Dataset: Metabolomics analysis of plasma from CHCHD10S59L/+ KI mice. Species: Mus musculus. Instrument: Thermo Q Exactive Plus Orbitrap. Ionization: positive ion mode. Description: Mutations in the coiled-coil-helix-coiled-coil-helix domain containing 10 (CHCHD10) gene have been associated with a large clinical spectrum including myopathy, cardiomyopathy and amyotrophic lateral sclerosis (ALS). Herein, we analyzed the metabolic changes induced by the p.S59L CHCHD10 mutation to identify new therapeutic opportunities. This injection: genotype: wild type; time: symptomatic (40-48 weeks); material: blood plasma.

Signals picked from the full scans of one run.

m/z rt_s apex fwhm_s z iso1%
196.134 81 2.4e6 3 1 15
153.128 82 3.7e6 2 - -
152.144 82 3.5e6 2 1 13
170.154 82 3.3e6 2 - -
482.406 82 1.8e7 2 1 29
171.150 82 5.8e6 7 - -
425.375 82 3.4e6 2 1 25
194.115 82 7.6e6 2 - -
207.160 82 4.8e6 2 1 15
468.391 82 4.5e6 2 1 20
216.196 82 3.4e6 2 - -
71.050 82 2.4e6 2 - -
172.133 82 4.3e8 2 1 10
109.102 82 1.8e8 2 1 9
155.107 82 1.7e8 2 1 10
173.118 82 3.8e7 2 1 11
67.055 82 2.0e7 3 1 6
137.096 82 1.7e7 2 1 11
119.086 82 1.3e7 3 1 11
81.071 82 5.8e6 5 - -
111.081 82 4.0e6 2 - -
93.071 82 3.5e6 4 - -
83.086 82 2.7e6 3 - -
184.134 83 6.8e6 3 1 11
127.112 83 4.8e6 2 - -
174.055 83 3.9e6 2 - -
154.123 83 3.7e6 3 - -
107.086 83 1.7e7 2 1 9
546.401 83 1.1e7 2 1 35
526.433 83 6.9e6 2 1 28
570.459 83 3.4e6 2 1 30
739.539 83 2.3e6 2 2 77
170.118 83 3.1e8 2 1 9
188.129 83 6.2e7 2 1 9
124.113 83 4.5e7 3 1 10
530.316 83 2.1e7 2 1 32
381.312 83 1.8e7 2 1 24
152.107 83 1.6e7 3 1 14
118.066 83 1.4e7 4 1 8
590.428 83 7.7e6 2 1 44
717.526 83 4.5e6 2 2 48
367.296 83 4.4e6 2 1 23
117.070 83 3.9e6 3 1 14
688.505 83 3.6e6 3 2 57
724.536 83 3.2e6 3 2 73
753.557 83 3.2e6 3 2 70
615.457 83 3.2e6 3 - -
775.569 83 3.0e6 3 2 88
747.050 83 3.0e6 3 2 53
768.561 83 2.9e6 3 2 76
512.417 83 2.8e6 2 1 27
804.591 83 2.6e6 3 2 85
97.102 83 2.6e6 2 - -
79.055 83 2.5e6 3 - -
327.265 83 2.5e6 2 - -
673.501 83 2.4e6 3 2 56
142.123 84 5.3e7 3 1 9
158.118 84 4.1e7 3 1 9
95.086 84 2.9e7 3 1 8
353.281 84 2.2e7 2 1 20
153.091 84 1.8e7 2 1 9
125.097 84 1.7e7 3 1 8
141.091 84 1.7e7 3 1 10
339.265 84 1.6e7 2 1 20
297.255 84 1.5e7 2 1 19
135.081 84 1.2e7 3 1 11
365.281 84 6.3e6 2 1 25
634.452 84 4.2e6 2 1 59
695.514 84 3.4e6 3 2 75
666.492 84 3.3e6 3 2 84
659.483 84 3.3e6 3 2 64
351.265 84 3.0e6 2 1 23
367.260 84 3.0e6 2 1 25
608.449 84 2.9e6 2 2 48
171.102 84 2.7e6 4 - -
546.311 84 2.7e6 2 1 36
355.260 84 2.5e6 3 - -
710.518 84 2.4e6 2 2 70
395.292 84 2.4e6 2 - -
210.110 84 9.4e6 6 - -
637.471 84 2.9e6 3 2 87
262.217 84 2.6e6 3 1 19
516.300 84 2.5e6 2 1 32
325.249 84 5.6e8 3 1 18
308.223 84 2.1e7 3 1 23
290.212 84 1.0e7 3 1 21
273.186 84 5.2e6 3 1 22
291.196 84 4.1e6 2 1 21
746.548 84 3.8e6 3 1 42
272.202 84 3.5e6 3 - -
363.205 85 3.4e6 4 1 22
223.053 85 5.0e6 3 1 17
678.480 85 2.5e6 2 1 41
347.231 85 4.6e7 4 1 19
240.079 85 1.1e7 3 1 15
341.244 85 2.5e7 6 1 19
156.102 85 5.1e6 7 - -
313.249 85 4.1e6 3 1 21
363.226 86 3.4e6 10 1 22
322.202 86 3.0e6 13 - -
311.234 86 1.1e8 11 1 19
294.207 86 3.9e6 12 1 27
144.102 86 3.1e6 4 1 9
276.197 86 2.4e6 4 1 21
333.216 87 1.2e7 9 - -
122.097 87 4.1e6 4 1 11
81.071 88 2.9e6 2 - -
131.050 88 2.8e6 4 1 10
361.211 89 9.2e6 9 1 19
340.232 89 9.1e6 13 - -
125.097 89 1.2e7 8 - -
143.107 89 7.6e6 8 - -
97.102 89 2.9e6 7 - -
160.134 90 3.9e7 7 1 9
327.229 90 2.4e7 10 1 19
349.211 90 6.9e6 6 1 17
105.034 91 2.0e7 3 1 8
180.066 91 1.7e7 3 1 9
370.307 93 6.1e6 10 1 21
114.092 94 4.9e6 6 1 8
297.218 94 9.8e6 11 1 20
222.069 94 4.3e6 7 1 14
356.292 94 3.3e6 11 1 21
339.229 94 4.8e7 13 - -
231.106 94 8.7e6 8 1 13
325.213 94 7.2e6 9 1 20
309.218 94 5.0e6 10 1 21
220.119 95 7.4e6 4 1 11
386.138 96 4.4e6 8 - -
254.095 96 9.7e6 8 1 16
343.260 97 3.1e6 10 - -
242.139 97 3.0e6 4 1 13
478.365 98 7.2e6 6 1 31
224.084 99 2.6e6 9 1 17
329.244 99 4.9e6 7 1 19
357.239 99 1.3e7 7 1 20
170.118 99 1.1e7 6 1 10
153.091 99 3.4e6 5 1 11
313.213 99 3.0e6 7 1 22
135.081 99 2.7e6 5 1 12
146.060 100 1.0e7 5 - -
201.160 100 8.0e6 5 1 11
184.134 100 4.0e6 6 1 11
323.234 100 3.7e7 6 1 20
306.207 100 3.7e6 7 1 18
287.197 100 2.9e6 4 1 8
175.087 100 2.4e6 6 - -
116.071 101 3.4e6 53 - -
113.035 101 1.2e7 3 1 5
228.124 101 2.5e6 4 1 12
123.056 102 8.8e7 4 1 7
355.224 104 2.7e6 4 - -
159.052 105 4.6e6 5 1 5
116.046 105 2.6e6 5 - -
139.076 106 3.1e6 6 1 9
97.065 106 2.8e6 5 1 7
156.102 107 1.7e7 5 1 9
186.113 108 3.0e6 6 1 10
153.066 112 6.4e6 4 1 8
122.097 112 4.7e6 64 - -
326.379 112 2.1e7 3 1 23
139.051 113 5.3e6 5 1 7
338.051 113 3.0e6 7 - -
340.048 113 2.6e6 7 - -
121.040 113 9.3e6 5 1 7
282.280 114 1.1e7 2 1 19
325.249 114 5.1e6 2 1 20
296.259 114 2.6e6 1 1 20
195.123 114 2.6e6 5 1 11
446.055 114 2.4e6 7 - -
61.041 116 1.3e8 5 1 0
434.268 116 3.3e6 2 1 26
226.144 116 3.1e6 4 1 12
240.079 116 1.6e7 4 1 13
410.268 116 5.1e6 2 1 21
325.249 116 3.2e6 5 1 17
393.241 116 3.0e6 2 1 23
286.177 117 2.6e6 3 1 15
139.051 120 1.6e7 4 1 7
247.014 121 2.6e6 4 1 7
155.107 121 3.4e6 9 - -
172.133 122 8.6e6 6 1 11
171.149 123 1.2e8 7 1 10
214.155 123 8.4e7 8 1 11
154.123 123 5.0e7 7 1 10
197.129 123 1.1e7 7 - -
109.102 123 5.3e6 9 1 10
367.271 123 4.3e6 6 1 20
137.096 123 3.2e6 8 - -
136.112 123 2.5e6 8 1 13
199.181 124 2.5e6 11 1 16
304.301 124 6.6e6 4 1 22
194.115 125 3.6e6 7 1 10
254.148 125 4.6e6 7 1 13
239.149 126 7.1e6 5 1 11
141.091 129 9.4e6 5 1 8
176.129 129 6.1e6 5 - -
158.118 129 5.7e6 6 1 9
97.065 130 2.4e6 5 - -
137.046 132 2.6e7 5 1 6
153.066 132 2.5e7 4 1 8
154.050 133 9.6e6 4 1 8
136.040 133 6.3e6 5 - -
74.097 134 3.0e6 10 - -
157.134 135 1.7e7 6 1 9
140.107 135 7.1e6 6 1 8
376.215 135 2.4e6 5 1 9
200.140 136 1.5e7 6 1 10
242.139 138 4.5e6 5 1 13
283.176 140 3.1e6 5 - -
429.222 141 2.7e6 8 1 23
61.041 142 2.6e6 2 - -
126.019 142 4.7e6 7 - -
206.074 142 4.6e6 8 - -
180.066 142 2.8e6 8 - -
226.090 142 2.8e6 2 - -
163.031 142 2.6e6 8 - -
181.060 143 6.9e6 8 - -
224.084 143 3.1e8 8 1 13
207.058 143 1.1e8 8 1 13
125.016 143 5.7e7 8 - -
179.063 143 2.2e7 8 - -
189.047 143 2.6e6 8 - -
127.013 143 1.5e7 8 - -
376.215 143 1.1e7 6 - -
116.071 144 2.6e6 1 - -
226.090 144 3.0e6 3 - -
375.211 145 4.7e7 6 - -
416.112 145 4.9e6 4 1 21
166.073 145 2.4e6 5 1 8
203.053 145 3.1e7 9 1 6
240.171 148 8.1e6 8 1 13
258.182 148 2.7e6 8 1 17
180.033 148 4.9e6 5 1 6
137.046 149 1.1e7 6 1 6
198.098 149 3.2e6 5 - -
180.087 149 2.7e6 8 - -
289.177 150 3.4e6 4 1 15
342.141 152 3.6e6 4 1 15
162.076 152 3.2e6 6 1 6
427.118 152 1.2e7 5 1 20
230.151 152 3.7e6 5 - -
61.041 152 2.4e6 32 - -
144.066 153 2.3e6 13 - -
254.095 155 1.1e7 7 1 14
295.133 157 3.6e6 6 - -
627.537 158 3.4e6 18 - -
533.327 159 3.3e6 9 1 29
284.332 159 2.6e6 13 - -
344.229 160 2.3e6 6 - -
390.338 160 2.9e6 13 1 30
130.159 165 6.9e6 10 1 10
221.111 167 2.4e6 9 1 14
177.047 169 2.6e6 8 1 12
240.079 170 3.9e7 9 1 13
256.300 170 1.9e7 11 1 18
366.338 170 5.1e6 12 - -
223.053 170 4.2e6 8 1 12
342.338 170 4.1e6 12 1 24
205.042 170 4.0e6 8 1 14
334.167 171 2.6e6 10 - -
333.164 173 1.3e7 11 - -
139.051 176 4.1e6 5 1 7
166.073 177 2.8e6 6 1 7
243.079 180 7.1e6 6 - -
223.052 180 2.7e6 6 1 13
240.079 181 1.7e8 6 1 14
195.057 181 1.7e7 6 1 12
177.047 181 7.3e6 6 - -
222.068 181 4.7e6 6 - -
205.042 181 4.7e6 6 1 12
151.031 181 4.0e6 6 1 12
116.071 181 3.1e6 46 - -
388.255 181 2.8e6 7 - -
228.269 181 4.2e6 10 - -
171.149 184 1.9e7 9 - -
122.097 184 2.8e6 1 - -
214.155 185 1.8e7 9 - -
154.123 185 9.8e6 8 1 10
274.188 185 2.7e6 7 - -
118.087 186 3.1e6 103 - -
86.061 186 2.8e6 4 - -
181.060 186 2.7e6 8 - -
296.170 187 9.7e6 7 - -
238.100 187 7.6e8 9 1 14
125.016 187 2.9e7 9 - -
207.058 187 2.2e7 9 1 13
127.013 187 8.7e6 9 - -
179.063 187 8.0e6 8 - -
220.089 187 7.8e6 8 - -
222.086 187 2.5e6 8 - -
209.055 188 6.8e6 9 - -
86.061 188 2.5e6 3 - -
134.082 190 2.6e6 340 - -
319.148 190 8.1e6 11 1 18
132.102 190 2.4e6 238 - -
303.117 191 3.0e6 8 - -
118.087 191 3.1e6 174 1 7
305.133 193 1.6e7 9 1 16
367.271 199 3.3e6 10 - -
244.093 201 2.9e6 7 - -
112.051 201 1.2e7 13 - -
487.180 201 2.8e6 5 1 21
303.117 205 2.7e6 9 1 16
455.190 208 2.4e6 5 1 20
305.133 218 2.7e7 8 1 17
253.101 223 6.4e6 6 1 13
160.076 224 9.1e6 10 1 11
114.067 227 1.9e8 6 1 4
227.126 227 7.2e6 6 1 9
339.229 232 3.9e7 9 1 19
254.095 232 4.0e7 9 1 14
446.248 245 1.7e7 22 1 26
359.143 247 2.8e6 8 1 20
254.095 257 1.3e7 8 - -
256.092 257 4.0e6 8 1 16
300.291 262 3.8e6 10 - -
342.140 274 2.8e6 2 1 13
251.037 280 2.7e6 7 1 5
126.022 281 8.0e7 8 1 2
108.012 281 2.5e6 7 - -
272.259 283 6.3e6 8 1 16
428.375 288 2.5e6 7 1 29
426.359 291 1.6e7 8 1 28
130.098 295 9.2e6 7 1 6
70.066 295 4.3e6 8 1 4
112.087 295 2.5e6 7 1 6
424.343 299 6.3e6 7 1 28
373.205 301 3.7e6 8 1 22
302.197 301 1.9e7 6 1 16
192.160 304 1.7e8 6 1 10
174.149 304 9.0e6 7 - -
400.343 304 1.9e7 6 1 23
150.113 305 1.3e7 243 - -
74.097 308 1.5e7 7 1 5
398.328 308 5.2e6 9 1 26
158.154 310 9.6e6 7 1 10
370.296 317 4.9e6 6 - -
192.160 320 6.5e7 6 1 10
372.312 320 7.0e6 5 - -
174.149 320 3.4e6 6 1 9
170.118 325 2.7e6 1 - -
146.093 327 2.9e6 5 1 5
134.118 333 2.8e6 7 1 7
267.117 334 2.7e6 4 1 14
192.160 338 4.2e6 6 1 9
344.281 339 2.5e6 5 - -
167.093 344 2.5e6 5 1 8
144.081 357 4.0e6 4 1 10
188.071 357 1.1e8 4 1 12
205.098 357 5.7e7 4 1 15
146.060 357 8.6e6 4 1 10
321.128 357 5.6e6 4 1 16
118.066 357 5.3e6 4 1 9
159.092 357 4.2e6 4 - -
227.080 358 3.1e6 3 1 15
249.062 358 3.3e6 3 1 11
202.180 365 8.6e6 3 1 13
226.952 365 2.2e8 7 1 4
90.977 365 8.5e7 7 1 1
430.915 365 5.6e7 7 1 7
566.890 365 2.6e7 7 1 9
838.842 365 5.8e6 6 1 12
362.927 365 4.4e7 7 1 6
702.866 365 1.6e7 6 1 11
770.854 365 1.4e7 6 1 13
804.848 365 3.4e6 6 - -
498.902 366 3.2e7 7 1 8
634.878 366 2.0e7 7 1 11
172.095 366 2.6e6 30 1 8
736.860 366 2.4e6 6 1 16
158.964 366 7.9e7 7 - -
294.940 366 9.7e6 7 - -
200.090 366 3.7e6 14 - -
216.923 369 3.0e6 2 - -
166.087 376 2.1e7 5 1 10
210.051 376 8.5e6 5 1 10
120.081 376 2.3e7 5 1 9
103.055 376 2.6e6 5 1 8
122.097 380 3.7e6 30 - -
202.180 381 2.5e8 2 1 12
102.092 381 3.9e6 2 1 6
118.087 381 2.6e6 52 - -
176.066 393 6.5e6 5 1 6
132.102 393 4.4e7 5 1 6
86.097 393 2.8e7 5 1 0
338.245 400 3.5e6 7 1 20
226.046 401 2.6e6 5 1 10
136.076 402 2.9e6 5 1 10
182.082 402 7.2e6 5 1 10
165.055 402 2.6e6 5 - -
86.097 404 8.4e6 4 1 6
526.294 404 5.4e6 3 1 30
290.848 407 5.8e7 6 1 4
206.886 407 5.7e7 7 1 2
542.732 407 1.8e7 6 1 7
458.771 407 1.5e7 6 1 6
626.695 407 4.9e6 5 1 10
710.657 407 3.2e6 6 1 10
794.619 407 2.7e6 5 1 19
